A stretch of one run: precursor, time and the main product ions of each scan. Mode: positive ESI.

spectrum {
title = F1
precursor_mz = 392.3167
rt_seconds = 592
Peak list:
390.2970=1.00,
348.9970=0.91,
275.9688=0.60,
298.9907=0.56,
275.0174=0.54,
377.2025=0.53,
305.9998=0.51,
235.0960=0.50,
305.1335=0.50,
184.0713=0.46,
283.1930=0.45,
121.0302=0.45,
360.0020=0.45,
305.9336=0.44,
331.2273=0.44,
317.0926=0.43,
194.0860=0.42,
142.9686=0.42
}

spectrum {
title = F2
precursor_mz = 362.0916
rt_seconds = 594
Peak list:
362.0893=1.00,
172.1142=0.54,
156.9923=0.33,
301.1462=0.24,
126.0311=0.22,
228.0862=0.15,
275.2379=0.15,
116.0511=0.13,
231.9090=0.12,
173.1147=0.12,
203.1760=0.12,
247.0410=0.12,
355.9917=0.12,
242.0708=0.11,
316.8977=0.11,
242.9292=0.10,
105.0725=0.09,
288.1612=0.09
}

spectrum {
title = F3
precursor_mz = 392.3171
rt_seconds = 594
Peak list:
392.3134=1.00,
390.2990=0.15,
107.9686=0.08,
165.9825=0.08,
352.0375=0.08,
212.1172=0.07,
302.1477=0.07,
332.1624=0.07,
119.0547=0.06,
380.2350=0.06,
359.9303=0.06,
229.9311=0.06,
232.9375=0.06,
302.9716=0.05,
149.0234=0.05,
248.0649=0.05,
250.9318=0.05,
327.1974=0.05
}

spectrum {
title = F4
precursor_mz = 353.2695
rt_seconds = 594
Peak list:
336.3208=1.00,
302.9577=0.78,
331.3033=0.70,
168.0670=0.69,
192.9537=0.67,
291.2267=0.67,
219.0718=0.66,
313.8935=0.66,
313.2873=0.62,
340.2083=0.62,
110.0986=0.61,
116.1369=0.60,
118.9223=0.60,
328.0476=0.59,
335.2927=0.54,
333.0480=0.53,
296.1413=0.52,
200.8649=0.49
}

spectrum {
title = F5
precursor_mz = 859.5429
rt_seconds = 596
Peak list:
859.5413=1.00,
623.0456=0.18,
670.8890=0.15,
817.0193=0.15,
506.3066=0.14,
769.1392=0.14,
325.2242=0.12,
783.7402=0.12,
317.9650=0.12,
851.8033=0.12,
135.0039=0.12,
615.9721=0.12,
656.9464=0.12,
717.8282=0.12,
524.2771=0.11,
772.4820=0.11,
240.1826=0.11,
327.2155=0.11
}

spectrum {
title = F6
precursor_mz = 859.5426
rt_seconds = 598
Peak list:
859.5391=1.00,
415.9960=0.18,
262.7093=0.15,
325.2385=0.15,
618.2809=0.14,
649.8549=0.13,
541.1203=0.13,
325.2134=0.13,
129.1061=0.12,
792.3775=0.12,
396.8475=0.12,
648.7697=0.11,
320.9316=0.11,
798.1470=0.11,
856.4390=0.11,
310.9633=0.11,
464.1909=0.11,
487.5591=0.11
}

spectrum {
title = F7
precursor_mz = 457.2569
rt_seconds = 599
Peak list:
457.2521=1.00,
285.1365=0.49,
178.1190=0.21,
236.1631=0.16,
361.8963=0.15,
164.1082=0.15,
221.1745=0.15,
192.1391=0.14,
118.9179=0.14,
367.1474=0.14,
237.1480=0.13,
438.4247=0.13,
122.0559=0.13,
138.0501=0.13,
220.9315=0.13,
136.0767=0.13,
150.0892=0.12,
334.0221=0.12
}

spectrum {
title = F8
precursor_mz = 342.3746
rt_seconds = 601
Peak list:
342.3713=1.00,
163.0786=0.12,
324.3490=0.11,
145.0200=0.10,
244.9871=0.10,
301.1385=0.09,
299.1649=0.08,
202.2127=0.08,
280.1369=0.08,
285.1792=0.07,
284.0645=0.07,
326.3485=0.07,
156.1725=0.07,
339.8231=0.07,
174.1823=0.06,
325.2708=0.06,
258.9424=0.06,
186.9171=0.06
}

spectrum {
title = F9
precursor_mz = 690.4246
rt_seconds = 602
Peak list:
327.2288=1.00,
388.2791=0.95,
328.2315=0.53,
380.3535=0.32,
329.2342=0.25,
382.3553=0.22,
687.4443=0.17,
381.3542=0.16,
135.0016=0.14,
387.1491=0.13,
172.1196=0.11,
325.2261=0.11,
403.2202=0.11,
145.0512=0.10,
279.1319=0.10,
438.9124=0.10,
605.1339=0.10,
615.0439=0.10
}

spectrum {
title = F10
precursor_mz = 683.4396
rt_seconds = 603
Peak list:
683.4335=1.00,
327.2290=0.71,
380.3479=0.26,
328.2312=0.14,
381.3527=0.06
}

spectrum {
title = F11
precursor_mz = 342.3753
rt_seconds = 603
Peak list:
342.3722=1.00,
174.1839=0.11,
340.1864=0.10,
212.2361=0.09,
171.9906=0.08,
291.1351=0.07,
101.0721=0.07,
324.2128=0.07,
175.1817=0.07,
177.1363=0.07,
298.9081=0.07,
159.0746=0.07,
163.0735=0.06,
259.9521=0.06,
307.0137=0.06,
213.2376=0.06,
298.3476=0.06,
304.8486=0.06
}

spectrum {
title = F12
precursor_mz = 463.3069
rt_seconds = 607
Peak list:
463.3015=1.00,
379.6918=0.10,
337.1501=0.08,
327.2370=0.07,
345.6923=0.07,
343.3762=0.07,
399.2257=0.07,
111.0422=0.07,
405.2206=0.06,
392.9597=0.06,
347.2593=0.06,
338.1704=0.06,
215.0927=0.06,
377.1867=0.05,
167.9895=0.05,
359.9340=0.05,
392.3130=0.05,
201.0709=0.05
}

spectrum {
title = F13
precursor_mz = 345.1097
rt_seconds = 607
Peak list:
345.1056=1.00,
156.1354=0.26,
146.0571=0.06,
184.0764=0.06,
343.3723=0.06,
267.8631=0.06,
342.3713=0.06,
239.0427=0.06,
135.0062=0.05,
343.0296=0.05,
192.0590=0.04,
246.9033=0.04,
308.3017=0.04,
301.0589=0.04,
303.2487=0.04,
227.0641=0.04,
287.3071=0.04,
169.0514=0.04
}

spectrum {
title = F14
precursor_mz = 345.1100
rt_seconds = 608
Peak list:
345.1052=1.00,
156.1372=0.11,
157.1391=0.06,
343.3723=0.05,
312.1715=0.04,
318.9771=0.04,
274.9976=0.03,
123.0352=0.03,
328.1917=0.03,
113.0944=0.03,
254.9355=0.03,
343.2237=0.02,
268.1823=0.02,
219.8884=0.02,
222.8821=0.02,
265.2539=0.02,
320.0763=0.02,
185.2041=0.02
}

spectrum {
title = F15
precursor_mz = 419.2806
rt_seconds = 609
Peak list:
419.2768=1.00,
350.8920=0.10,
288.1814=0.07,
320.2473=0.07,
383.2990=0.07,
256.0075=0.07,
287.1417=0.07,
353.1959=0.07,
306.0449=0.07,
378.2892=0.07,
185.0795=0.06,
396.1617=0.06,
407.0896=0.06,
179.8776=0.06,
166.9888=0.06,
352.0972=0.06,
298.8805=0.06,
301.1038=0.05
}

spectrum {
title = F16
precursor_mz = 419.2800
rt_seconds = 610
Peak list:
419.2753=1.00,
293.1487=0.09,
150.0258=0.06,
220.0685=0.05,
141.0192=0.05,
111.0424=0.05,
333.1823=0.05,
413.8553=0.04,
313.2062=0.04,
334.1713=0.04,
127.0408=0.04,
347.1888=0.04,
249.2605=0.04,
356.0780=0.04,
357.2506=0.04,
416.1906=0.04,
173.0545=0.04,
285.9458=0.04
}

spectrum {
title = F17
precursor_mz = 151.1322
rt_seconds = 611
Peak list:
135.1048=1.00,
134.0964=0.37,
151.1302=0.26,
136.1080=0.15,
120.0811=0.08
}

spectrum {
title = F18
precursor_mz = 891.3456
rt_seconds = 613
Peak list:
622.0287=1.00,
270.3165=0.49,
271.3225=0.28,
623.0295=0.26,
315.2029=0.08,
136.0070=0.07,
624.0423=0.07,
226.9532=0.06,
789.3829=0.06,
826.1804=0.05,
485.8158=0.05,
197.1674=0.05,
622.1461=0.05,
779.9059=0.05,
540.0051=0.05,
644.0040=0.05,
626.1739=0.05,
276.8753=0.05
}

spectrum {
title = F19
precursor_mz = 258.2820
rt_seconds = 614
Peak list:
159.1380=1.00,
214.9585=0.92,
126.9691=0.86,
148.9625=0.72,
121.1025=0.70,
101.9463=0.67,
166.9825=0.62,
187.1512=0.56,
195.1911=0.56,
197.0166=0.56,
233.8923=0.53,
190.8859=0.36
}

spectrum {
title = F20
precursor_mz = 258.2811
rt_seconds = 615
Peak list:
258.2790=1.00,
121.0653=0.35,
184.9335=0.29,
201.1416=0.29,
131.0036=0.28,
156.1396=0.26,
240.1334=0.26,
221.9711=0.24,
245.1211=0.23,
158.9348=0.22,
133.0525=0.19,
217.0881=0.18,
149.1302=0.17,
232.9316=0.14
}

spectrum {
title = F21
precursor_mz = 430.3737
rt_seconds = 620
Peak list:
430.3716=1.00,
256.2621=0.59,
386.9388=0.16,
226.0847=0.15,
254.2496=0.15,
257.2680=0.14,
244.8249=0.14,
388.9772=0.13,
188.1161=0.13,
398.3074=0.13,
151.0366=0.12,
400.1247=0.12,
421.8368=0.12,
333.4111=0.12,
361.9793=0.12,
382.1815=0.12,
184.9414=0.11,
303.1897=0.11
}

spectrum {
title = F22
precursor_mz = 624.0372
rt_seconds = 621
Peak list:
622.0294=1.00,
540.0055=0.11,
475.9886=0.06,
393.9738=0.05,
477.9886=0.05,
558.0157=0.04
}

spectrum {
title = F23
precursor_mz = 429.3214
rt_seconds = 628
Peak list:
429.3163=1.00,
111.9840=0.14,
427.2557=0.12,
385.2812=0.12,
395.1881=0.12,
277.9362=0.11,
184.0711=0.10,
320.2511=0.10,
383.1824=0.10,
158.9649=0.10,
403.1203=0.10,
270.0893=0.09,
389.1887=0.09,
407.1943=0.09,
411.2807=0.09,
387.2447=0.08,
399.3412=0.08,
407.2264=0.08
}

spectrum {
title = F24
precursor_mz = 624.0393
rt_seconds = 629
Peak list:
622.0289=1.00,
540.0052=0.11,
477.9907=0.07,
413.9796=0.07,
393.9695=0.05,
558.0145=0.05,
455.9893=0.04
}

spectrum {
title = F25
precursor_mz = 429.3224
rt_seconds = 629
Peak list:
429.3178=1.00,
311.2914=0.27,
110.1070=0.12,
426.8216=0.11,
171.9359=0.11,
303.0306=0.11,
310.0376=0.11,
383.6696=0.10,
273.8636=0.10,
111.1180=0.10,
247.1474=0.10,
311.3355=0.10,
261.1633=0.09,
340.1424=0.09,
388.2291=0.09,
217.0118=0.09,
388.1028=0.09,
426.7606=0.09
}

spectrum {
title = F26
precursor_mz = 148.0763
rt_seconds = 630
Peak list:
135.1042=1.00,
134.0973=0.28,
120.0816=0.09
}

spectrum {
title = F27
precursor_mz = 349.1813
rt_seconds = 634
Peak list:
349.1807=1.00,
347.2509=0.27,
265.9675=0.14,
335.1323=0.14,
136.9207=0.14,
184.8874=0.13,
184.9659=0.13,
143.9936=0.13,
184.0737=0.12,
266.9323=0.12,
271.1466=0.12,
278.1186=0.12,
246.9315=0.12,
283.1126=0.12,
326.8807=0.12,
207.0465=0.11,
209.9114=0.11,
216.1155=0.11
}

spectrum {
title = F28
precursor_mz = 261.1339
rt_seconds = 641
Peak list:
261.1300=1.00,
217.1377=0.07,
151.0440=0.05,
222.1886=0.04,
181.0647=0.04,
152.9849=0.03,
246.1033=0.03
}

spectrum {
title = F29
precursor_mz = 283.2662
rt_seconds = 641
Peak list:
283.2634=1.00,
184.0602=0.51,
238.2494=0.50,
258.2733=0.47,
159.0727=0.46,
186.0012=0.46,
220.0861=0.46,
262.0869=0.43,
175.1131=0.40,
153.1474=0.39,
157.0161=0.37,
133.1006=0.36,
140.1437=0.34,
167.0905=0.32,
130.0666=0.31,
157.1059=0.31,
224.1138=0.29,
142.0728=0.29
}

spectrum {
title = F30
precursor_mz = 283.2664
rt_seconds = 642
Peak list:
283.2644=1.00,
95.0887=0.17,
242.2472=0.16,
199.1059=0.16,
269.0793=0.16,
247.2450=0.14,
119.0959=0.14,
211.0663=0.13,
225.1160=0.13,
137.0977=0.12,
130.0734=0.12,
263.1125=0.11,
200.2054=0.10,
243.1680=0.10,
161.9901=0.10,
207.0837=0.10,
217.1143=0.09,
238.9411=0.08
}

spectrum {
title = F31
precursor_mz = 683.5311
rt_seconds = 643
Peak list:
338.2371=1.00,
683.5220=0.44,
356.2487=0.43,
339.2399=0.36,
384.2435=0.26,
637.5174=0.22,
326.2340=0.17,
386.2404=0.13,
403.2517=0.11,
357.2492=0.11,
638.5181=0.09,
344.2491=0.08,
385.2449=0.08,
309.2357=0.07,
322.2709=0.07,
639.5196=0.07,
295.1908=0.07,
382.1985=0.06
}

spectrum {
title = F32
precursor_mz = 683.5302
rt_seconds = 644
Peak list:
338.2365=1.00,
683.5247=0.74,
384.2420=0.33,
637.5123=0.31,
356.2462=0.26,
357.2535=0.25,
326.2328=0.19,
344.2439=0.19,
385.2513=0.16,
386.2377=0.11,
382.2301=0.11,
322.2654=0.10,
358.2527=0.10,
339.2406=0.09,
638.5291=0.08,
365.2585=0.07,
387.2247=0.07,
294.0388=0.07
}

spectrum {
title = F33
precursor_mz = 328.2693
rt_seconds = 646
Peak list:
286.3089=1.00,
261.1344=0.90,
222.1075=0.83,
285.2801=0.81,
119.0852=0.79,
211.1359=0.73,
240.0378=0.70,
307.2126=0.70,
304.9217=0.69,
197.0809=0.68,
307.0732=0.66,
129.9873=0.65,
237.0869=0.62,
272.1406=0.61,
127.1463=0.56,
281.2807=0.55,
99.9866=0.53,
244.0753=0.52
}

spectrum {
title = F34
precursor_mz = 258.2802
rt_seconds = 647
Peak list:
258.2808=1.00,
242.1328=0.44,
133.0525=0.40,
188.1354=0.37,
107.0483=0.37,
247.0974=0.35,
156.9738=0.33,
218.9901=0.32,
227.0553=0.26,
241.1857=0.26,
256.2618=0.26,
212.9878=0.22,
152.0290=0.20,
128.0163=0.20
}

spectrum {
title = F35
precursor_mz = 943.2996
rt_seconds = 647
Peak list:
322.2722=1.00,
644.0157=0.32,
323.2727=0.29,
645.0177=0.09,
184.0657=0.04,
940.3393=0.04
}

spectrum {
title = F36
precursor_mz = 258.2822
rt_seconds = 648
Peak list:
199.1509=1.00,
210.9364=0.83,
151.9823=0.75,
241.8851=0.72,
255.9567=0.69,
176.9960=0.68,
127.1508=0.65,
198.9123=0.65,
256.1382=0.54,
243.0348=0.38
}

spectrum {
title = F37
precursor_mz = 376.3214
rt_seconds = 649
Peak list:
376.3180=1.00,
335.7849=0.14,
242.9293=0.14,
160.0759=0.13,
278.0955=0.12,
311.1143=0.10,
183.0196=0.10,
107.9686=0.09,
355.2112=0.08,
363.0748=0.08,
374.7675=0.07,
235.8657=0.07,
336.1023=0.07,
319.1088=0.07,
218.9540=0.07,
188.9141=0.06,
292.9887=0.06,
258.8816=0.06
}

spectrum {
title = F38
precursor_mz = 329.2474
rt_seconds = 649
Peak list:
329.2444=1.00,
327.2324=0.28,
286.3095=0.23,
199.8706=0.15,
227.0552=0.15,
286.2691=0.14,
324.8223=0.13,
144.0773=0.12,
185.0986=0.12,
251.0769=0.12,
267.2675=0.11,
268.0326=0.11,
289.3144=0.11,
311.3109=0.10,
312.3300=0.10,
327.3848=0.10,
257.0692=0.09,
158.9649=0.09
}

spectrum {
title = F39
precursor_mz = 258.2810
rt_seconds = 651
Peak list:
258.2783=1.00,
197.9563=0.50,
129.0971=0.38,
217.8834=0.37,
131.1106=0.36,
193.8865=0.36,
133.0490=0.33,
121.1003=0.32,
203.1363=0.29,
167.0546=0.28,
201.9807=0.28,
241.9563=0.28,
256.1541=0.25,
205.9427=0.23,
185.1338=0.16
}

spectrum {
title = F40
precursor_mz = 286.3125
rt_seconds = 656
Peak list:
286.3105=1.00,
284.3284=0.11,
220.9345=0.10,
97.0984=0.07,
237.0838=0.06,
218.9570=0.06,
268.1794=0.06,
194.8716=0.05,
135.0803=0.05,
198.9769=0.05,
268.1565=0.05,
247.2414=0.04,
272.8174=0.04,
269.2265=0.04,
242.9418=0.04,
229.2015=0.04,
268.2982=0.04,
172.1134=0.04
}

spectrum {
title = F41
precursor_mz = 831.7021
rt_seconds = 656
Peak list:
184.0726=1.00,
831.6920=0.21,
185.0771=0.14,
565.8592=0.12,
462.8715=0.11,
748.9678=0.11,
777.5851=0.11,
706.6696=0.11,
829.0151=0.11,
591.8429=0.11,
766.5587=0.11,
454.9078=0.10,
740.3058=0.10,
828.4938=0.10,
761.2177=0.10,
390.3566=0.09,
665.6982=0.09,
414.2971=0.09
}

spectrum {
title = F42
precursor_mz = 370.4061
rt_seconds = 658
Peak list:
370.4046=1.00,
230.2432=0.21,
327.2268=0.21,
175.1475=0.21,
298.9874=0.19,
331.2239=0.17,
338.9909=0.16,
257.2288=0.15,
184.0685=0.14,
329.9972=0.13,
327.8928=0.13,
310.9529=0.13,
289.8395=0.12,
236.9184=0.12,
350.2998=0.12,
202.2156=0.11,
132.9836=0.11,
164.9444=0.11
}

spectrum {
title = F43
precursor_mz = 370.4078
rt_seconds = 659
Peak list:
370.4033=1.00,
329.2512=0.14,
327.2223=0.13,
202.2145=0.11,
231.2580=0.11,
306.0349=0.10,
224.9491=0.10,
317.1390=0.09,
142.9663=0.08,
359.1872=0.08,
222.1639=0.08,
351.3623=0.08,
271.9307=0.08,
368.2545=0.08,
305.8017=0.08,
326.3775=0.08,
327.9578=0.08,
222.9804=0.08
}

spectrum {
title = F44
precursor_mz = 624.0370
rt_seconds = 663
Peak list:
622.0295=1.00,
540.0026=0.13,
477.9858=0.06,
393.9720=0.05,
331.9534=0.05,
475.9937=0.05
}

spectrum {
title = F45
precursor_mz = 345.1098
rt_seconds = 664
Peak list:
345.1065=1.00,
156.1372=0.33,
343.2248=0.13,
286.3038=0.10,
157.1410=0.08,
172.1187=0.08,
250.2547=0.07,
165.1004=0.07,
261.1378=0.07,
155.0722=0.06,
199.1455=0.06,
306.2439=0.06,
267.2026=0.05,
286.9870=0.04,
303.1278=0.04
}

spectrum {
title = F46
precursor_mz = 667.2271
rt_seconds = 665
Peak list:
345.1065=1.00,
347.1078=0.14,
156.1377=0.11,
346.1105=0.10,
341.2042=0.04
}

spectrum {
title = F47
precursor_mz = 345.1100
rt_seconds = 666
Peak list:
345.1057=1.00,
156.1392=0.19,
202.9606=0.05,
286.3084=0.04,
299.9587=0.04,
163.0711=0.04,
165.9838=0.04,
187.0697=0.04,
100.1141=0.03,
288.2324=0.03,
302.1584=0.03,
145.1040=0.03,
149.0404=0.03,
100.9941=0.03,
157.1382=0.03,
324.6505=0.03,
343.2254=0.03,
325.2101=0.03
}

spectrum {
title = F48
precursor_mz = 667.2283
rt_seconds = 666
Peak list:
345.1068=1.00,
346.1089=0.29,
156.1383=0.14,
347.1029=0.12,
157.1395=0.05
}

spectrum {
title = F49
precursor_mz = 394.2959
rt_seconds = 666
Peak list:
394.2935=1.00,
304.2623=0.19,
121.0697=0.18,
197.0866=0.18,
290.9757=0.18,
348.0055=0.18,
356.2512=0.16,
318.0931=0.15,
161.1328=0.14,
288.0061=0.14,
264.2698=0.14,
351.2728=0.14,
159.1105=0.13,
237.9273=0.13,
177.9771=0.13,
352.2433=0.13,
247.9398=0.11,
259.0034=0.11
}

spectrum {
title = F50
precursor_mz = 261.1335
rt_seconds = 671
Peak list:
261.1301=1.00,
220.9551=0.06,
248.9308=0.06,
258.2799=0.06,
230.0941=0.06,
134.9392=0.05,
130.8874=0.05,
201.1048=0.05,
222.1786=0.04,
119.0699=0.04,
116.9318=0.04,
121.1025=0.03
}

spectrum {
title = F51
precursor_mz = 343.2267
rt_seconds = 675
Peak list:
343.2238=1.00,
117.0718=0.10,
304.9563=0.10,
152.9875=0.10,
274.0414=0.10,
305.1857=0.09,
286.3095=0.09,
341.2387=0.08,
128.0658=0.08,
285.1725=0.07,
204.9243=0.07,
303.1761=0.07,
301.1765=0.07,
232.9254=0.06,
303.2280=0.06,
225.9201=0.06,
341.3179=0.06,
284.2960=0.06
}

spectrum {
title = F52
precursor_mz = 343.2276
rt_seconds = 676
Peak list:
343.2235=1.00,
163.0826=0.11,
308.1375=0.11,
318.8528=0.10,
140.9200=0.09,
282.2761=0.09,
265.0952=0.08,
250.2481=0.08,
251.2534=0.08,
273.1822=0.08,
341.2807=0.08,
230.9613=0.06,
259.0320=0.05,
287.3307=0.05,
307.0381=0.04,
158.9247=0.04
}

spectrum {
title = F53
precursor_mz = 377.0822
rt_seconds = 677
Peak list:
377.0779=1.00,
374.2976=0.09,
246.1130=0.05,
315.8607=0.04,
167.0443=0.04,
175.1370=0.04,
158.9624=0.04,
234.9283=0.04,
251.9418=0.03,
265.2801=0.03,
296.7822=0.03,
331.3144=0.03,
292.8355=0.03,
375.3030=0.03,
172.1186=0.03,
241.1645=0.03,
336.3834=0.03,
107.0401=0.03
}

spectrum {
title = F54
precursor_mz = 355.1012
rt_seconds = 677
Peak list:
156.1382=1.00,
332.2133=0.27,
335.2937=0.26,
157.1401=0.24,
185.2015=0.19,
196.0680=0.15,
336.2874=0.15,
172.1160=0.15,
331.2927=0.15,
226.0638=0.14,
237.8904=0.14,
291.7603=0.12,
310.3075=0.12,
231.0855=0.12,
315.8395=0.12,
289.1419=0.12,
313.2859=0.11,
179.1791=0.11
}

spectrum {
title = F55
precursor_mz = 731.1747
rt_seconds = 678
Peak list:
377.0787=1.00,
378.0777=0.37,
379.0744=0.16,
374.3008=0.16,
156.1391=0.12,
184.0748=0.09,
375.3082=0.08,
591.5691=0.05,
380.0759=0.04
}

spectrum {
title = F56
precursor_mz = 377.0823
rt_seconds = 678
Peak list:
377.0780=1.00,
375.3043=0.09,
374.3064=0.08,
156.1413=0.05,
149.0622=0.03,
371.1818=0.03,
277.1174=0.03,
306.9616=0.03,
352.2208=0.03,
172.1160=0.03,
289.0168=0.03,
319.2227=0.03,
135.0109=0.03,
187.1567=0.03,
338.3171=0.03,
218.0186=0.02,
191.8965=0.02,
331.2203=0.02
}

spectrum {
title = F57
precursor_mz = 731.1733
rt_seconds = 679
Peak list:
377.0771=1.00,
378.0801=0.25,
379.0754=0.20,
374.3021=0.15,
184.0741=0.07,
591.5691=0.07,
380.0777=0.05
}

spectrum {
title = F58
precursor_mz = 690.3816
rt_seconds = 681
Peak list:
377.0800=1.00,
378.0804=0.19,
378.3336=0.14,
329.2383=0.12,
374.2996=0.12,
184.0780=0.09,
225.0237=0.09,
255.0883=0.09,
636.8268=0.08,
459.3671=0.08,
229.2286=0.08,
610.2118=0.08,
396.9269=0.08,
475.9793=0.08,
540.0747=0.08,
626.4384=0.08,
379.0828=0.08,
687.8044=0.08
}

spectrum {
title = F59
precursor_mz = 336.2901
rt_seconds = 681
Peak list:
336.2866=1.00,
257.0755=0.14,
205.0070=0.13,
189.0454=0.12,
188.9169=0.11,
322.1557=0.11,
218.9069=0.10,
250.2514=0.10,
184.0738=0.10,
172.1134=0.10,
211.0346=0.09,
200.8707=0.09,
235.2487=0.09,
126.0022=0.07,
194.9549=0.07,
144.8786=0.07,
279.0721=0.07,
236.9673=0.07
}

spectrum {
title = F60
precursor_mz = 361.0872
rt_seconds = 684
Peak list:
172.1149=1.00,
116.0513=0.20,
173.1221=0.13,
174.1114=0.13,
248.2344=0.07,
321.0174=0.07,
240.8402=0.06,
224.9205=0.06,
234.0051=0.05,
344.2216=0.04,
289.2571=0.04,
117.0568=0.04,
321.1814=0.04,
322.2809=0.04
}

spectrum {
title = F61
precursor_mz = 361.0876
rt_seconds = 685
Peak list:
172.1155=1.00,
116.0529=0.22,
361.0852=0.12,
173.1159=0.08
}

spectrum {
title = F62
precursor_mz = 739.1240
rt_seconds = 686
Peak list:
172.1160=1.00,
401.0235=0.55,
739.1182=0.49,
403.0208=0.33,
116.0516=0.31,
402.0204=0.14,
419.0355=0.10,
173.1199=0.07,
174.1137=0.06,
420.0343=0.05,
405.0182=0.05
}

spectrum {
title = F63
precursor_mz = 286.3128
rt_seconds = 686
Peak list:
286.3098=1.00,
187.1186=0.10,
216.1977=0.09,
155.0771=0.08,
264.1695=0.08,
225.1163=0.07,
184.9606=0.07,
284.3297=0.07,
145.1208=0.07,
250.0878=0.07,
131.0628=0.07,
169.0981=0.07,
183.1112=0.07,
141.0761=0.06,
161.0999=0.06,
171.1164=0.06,
95.0288=0.06,
135.0826=0.06
}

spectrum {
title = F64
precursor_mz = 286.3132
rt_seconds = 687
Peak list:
243.1682=1.00,
160.1262=0.96,
163.1473=0.90,
135.1149=0.89,
147.0836=0.87,
186.9253=0.85,
137.0954=0.79,
268.3004=0.76,
156.0998=0.73,
179.1444=0.73,
284.3027=0.73,
161.1326=0.70,
203.1817=0.70,
173.1253=0.69,
284.3262=0.69,
125.1369=0.63,
157.1134=0.63,
178.1708=0.63
}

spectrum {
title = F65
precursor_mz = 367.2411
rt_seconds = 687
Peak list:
367.2398=1.00,
365.1447=0.14,
309.2107=0.12,
324.0050=0.09,
269.0795=0.09,
365.2661=0.08,
150.9830=0.08,
326.2155=0.08,
160.9180=0.07,
174.0955=0.07,
174.9184=0.07,
325.2081=0.06,
172.1149=0.06,
288.0430=0.06,
334.4042=0.06,
98.9584=0.06,
328.0765=0.06,
311.2160=0.06
}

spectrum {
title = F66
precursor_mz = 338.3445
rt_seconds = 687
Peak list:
172.1149=1.00,
116.0552=0.23,
173.1185=0.21,
91.0534=0.18,
321.3080=0.14,
174.1139=0.14,
117.0546=0.14,
245.1148=0.14,
298.2101=0.13,
296.1961=0.12,
338.3396=0.12,
167.9948=0.11,
203.8489=0.10,
295.1934=0.10,
136.9277=0.09,
184.0711=0.08,
331.3107=0.08,
254.9230=0.07
}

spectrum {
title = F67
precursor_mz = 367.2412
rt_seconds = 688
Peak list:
367.2384=1.00,
326.2119=0.07,
116.0533=0.07,
342.0684=0.07,
264.2607=0.06,
298.2376=0.06,
165.0721=0.06,
317.2273=0.06,
254.9261=0.06,
365.2737=0.06,
226.2253=0.06,
350.8885=0.06,
249.1255=0.05,
326.8448=0.05,
350.2811=0.05,
365.1395=0.05,
329.2491=0.05,
307.2683=0.05
}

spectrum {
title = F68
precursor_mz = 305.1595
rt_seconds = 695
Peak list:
305.1582=1.00,
134.1060=0.14,
285.1357=0.12,
267.1570=0.11,
187.1105=0.11,
196.9776=0.11,
187.1458=0.10,
128.9841=0.10,
244.9156=0.10,
167.1010=0.09,
303.2331=0.09,
149.1254=0.09,
165.1208=0.09,
289.2518=0.09,
181.1586=0.08,
303.1827=0.08,
287.2466=0.07,
303.1398=0.07
}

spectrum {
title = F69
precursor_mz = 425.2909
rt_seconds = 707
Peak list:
425.2859=1.00,
180.9577=0.10,
162.9440=0.08,
287.1589=0.07,
318.8992=0.07,
358.2071=0.06,
135.1173=0.06,
181.0997=0.06,
242.0338=0.06,
343.1884=0.06,
91.0458=0.06,
136.0860=0.05,
180.9818=0.05,
192.1778=0.05,
295.1183=0.05,
190.8943=0.05,
263.0902=0.05,
385.7736=0.05
}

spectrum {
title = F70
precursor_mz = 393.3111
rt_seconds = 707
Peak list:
393.3083=1.00,
226.2122=0.26,
282.2804=0.18,
343.1957=0.12,
125.0021=0.10,
125.1347=0.10,
155.0870=0.10,
178.9581=0.09,
240.8957=0.09,
360.0060=0.09,
377.7285=0.08,
166.0555=0.08,
327.2265=0.08,
99.0495=0.08,
390.2976=0.08,
311.9117=0.07,
354.6902=0.07,
268.9654=0.07
}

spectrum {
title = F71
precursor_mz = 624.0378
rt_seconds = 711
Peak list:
622.0290=1.00,
540.0024=0.12,
477.9905=0.06,
393.9674=0.05,
558.0171=0.05
}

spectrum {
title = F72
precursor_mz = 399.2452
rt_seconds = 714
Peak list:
399.2412=1.00,
381.2307=0.31,
339.2239=0.24,
338.2773=0.23,
172.1195=0.22,
337.2672=0.17,
101.0141=0.15,
369.2370=0.15,
353.1962=0.15,
368.9917=0.15,
337.1976=0.14,
340.2148=0.14,
190.0785=0.14,
363.2568=0.14,
256.1287=0.14,
358.1794=0.14,
367.9869=0.14,
153.0170=0.14
}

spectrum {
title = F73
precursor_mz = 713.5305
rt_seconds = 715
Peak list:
399.2413=1.00,
417.2509=0.34,
400.2460=0.22,
381.2323=0.22,
321.2104=0.10,
339.2192=0.08,
382.2389=0.08,
418.2591=0.06,
340.2125=0.05,
332.9485=0.05,
172.1154=0.04
}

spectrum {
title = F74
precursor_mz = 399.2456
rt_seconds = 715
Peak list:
399.2400=1.00,
338.2722=0.43,
174.1165=0.25,
378.9478=0.21,
397.1251=0.21,
264.2664=0.20,
383.2408=0.20,
154.9383=0.20,
238.9567=0.19,
334.7682=0.19,
361.2909=0.19,
354.4090=0.19,
357.2301=0.18,
357.9961=0.18,
339.3024=0.17,
396.3323=0.17,
271.1860=0.17,
367.8572=0.17
}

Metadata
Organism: Streptococcus mutans
Instrument: maXis
Preparation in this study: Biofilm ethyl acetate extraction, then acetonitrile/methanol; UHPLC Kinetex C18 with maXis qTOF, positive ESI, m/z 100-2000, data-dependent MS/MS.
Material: biofilm extract
Title: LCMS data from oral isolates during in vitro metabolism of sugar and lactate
